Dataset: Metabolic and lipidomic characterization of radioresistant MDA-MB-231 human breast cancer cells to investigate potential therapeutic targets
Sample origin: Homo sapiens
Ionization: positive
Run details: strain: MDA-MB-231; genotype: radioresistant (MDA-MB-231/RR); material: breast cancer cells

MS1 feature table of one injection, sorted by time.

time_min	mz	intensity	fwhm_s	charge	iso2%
0.53	785.8	3.3e4	6	-	-
0.53	759.5	3.2e4	12	-	-
0.53	817.3	2.8e4	4	-	-
0.53	776.0	2.3e4	17	-	-
0.53	1070.0	2.1e4	1	-	-
0.53	827.4	2.0e4	2	-	-
0.53	1070.1	1.9e4	3	-	-
0.53	783.6	1.8e4	4	-	-
0.53	590.2	1.7e4	3	-	-
0.53	598.1	1.6e4	3	-	-
0.53	805.0	3.3e4	4	-	-
0.53	768.4	2.7e4	6	-	-
0.53	818.1	2.6e4	3	-	-
0.53	532.1	2.5e4	3	-	-
0.53	721.6	2.1e4	7	-	-
0.53	1032.6	2.1e4	1	-	-
0.53	983.4	1.8e4	1	-	-
0.53	918.2	1.8e4	2	-	-
0.53	615.0	2.8e4	5	-	-
0.53	746.5	2.6e4	7	-	-
0.53	985.2	2.4e4	5	-	-
0.53	685.2	2.3e4	4	-	-
0.53	798.3	2.1e4	7	-	-
0.53	735.0	2.1e4	1	-	-
0.53	778.0	2.0e4	3	1	-
0.53	507.2	1.9e4	1	-	-
0.53	584.1	1.8e4	7	-	-
0.53	842.5	1.7e4	3	1	-
0.53	830.6	1.6e4	2	-	-
0.53	832.9	2.7e4	7	-	-
0.53	813.5	2.4e4	5	-	-
0.53	824.3	2.3e4	4	-	-
0.53	813.8	2.2e4	9	-	-
0.53	793.4	1.9e4	6	-	-
0.53	522.6	1.6e4	8	-	-
0.54	684.9	2.4e4	8	-	-
0.54	577.6	2.2e4	8	-	-
0.54	1037.4	2.0e4	6	-	-
0.54	1071.7	2.0e4	5	-	-
0.54	616.2	1.8e4	3	-	-
0.54	639.2	1.7e4	5	-	-
0.54	707.4	1.7e4	2	-	-
0.54	794.8	1.6e4	4	-	-
0.54	815.1	3.2e4	8	-	-
0.54	822.6	2.6e4	2	-	-
0.54	1035.4	2.4e4	8	-	-
0.54	687.1	2.2e4	3	-	-
0.54	607.3	1.9e4	9	-	-
0.54	627.9	1.9e4	3	-	-
0.54	744.4	1.8e4	4	-	-
0.54	1042.1	1.8e4	18	-	-
0.54	683.7	1.8e4	1	-	-
0.54	592.3	2.7e4	4	-	-
0.54	720.7	2.6e4	3	-	-
0.54	762.5	2.5e4	5	-	-
0.54	809.7	2.1e4	14	-	-
0.54	643.0	1.9e4	3	-	-
0.54	791.1	1.9e4	11	-	-
0.54	850.8	1.6e4	1	-	-
0.54	611.2	3.3e4	2	-	-
0.54	806.1	2.4e4	3	-	-
0.54	824.0	2.2e4	2	-	-
0.54	615.3	2.2e4	1	-	-
0.54	623.1	1.8e4	10	-	-
0.54	725.4	1.8e4	2	-	-
0.54	1040.8	1.7e4	2	-	-
0.54	1013.7	3.1e4	1	1	-
0.54	775.3	2.4e4	1	-	-
0.54	816.1	2.3e4	3	-	-
0.54	815.8	2.2e4	5	-	-
0.54	702.5	1.9e4	3	-	-
0.54	792.5	1.9e4	8	-	-
0.54	749.3	1.8e4	2	-	-
0.54	784.2	1.7e4	0	-	-
0.54	906.2	1.7e4	1	-	-
0.55	774.1	2.5e4	6	-	-
0.55	833.5	2.2e4	8	-	-
0.55	795.9	2.2e4	14	-	-
0.55	834.1	2.1e4	4	-	-
0.55	735.6	1.9e4	5	-	-
0.55	811.5	1.8e4	8	-	-
0.55	613.0	2.6e4	3	-	-
0.55	734.1	2.0e4	6	-	-
0.55	748.5	1.8e4	2	-	-
0.55	632.9	1.7e4	4	-	-
0.55	822.9	2.4e4	22	-	-
0.55	1168.1	2.1e4	3	-	-
0.55	769.4	1.8e4	4	1	-
0.55	1169.8	1.7e4	4	1	-
0.55	1032.8	1.6e4	4	-	-
0.55	609.7	2.9e4	4	-	-
0.55	626.3	2.3e4	9	-	-
0.55	641.0	2.3e4	3	-	-
0.55	831.0	2.1e4	9	-	-
0.55	777.5	1.7e4	8	-	-
0.55	1072.7	1.7e4	2	1	-
0.55	641.5	1.7e4	5	-	-
0.55	832.9	3.0e4	11	-	-
0.55	628.6	2.1e4	7	-	-
0.55	691.0	2.0e4	2	-	-
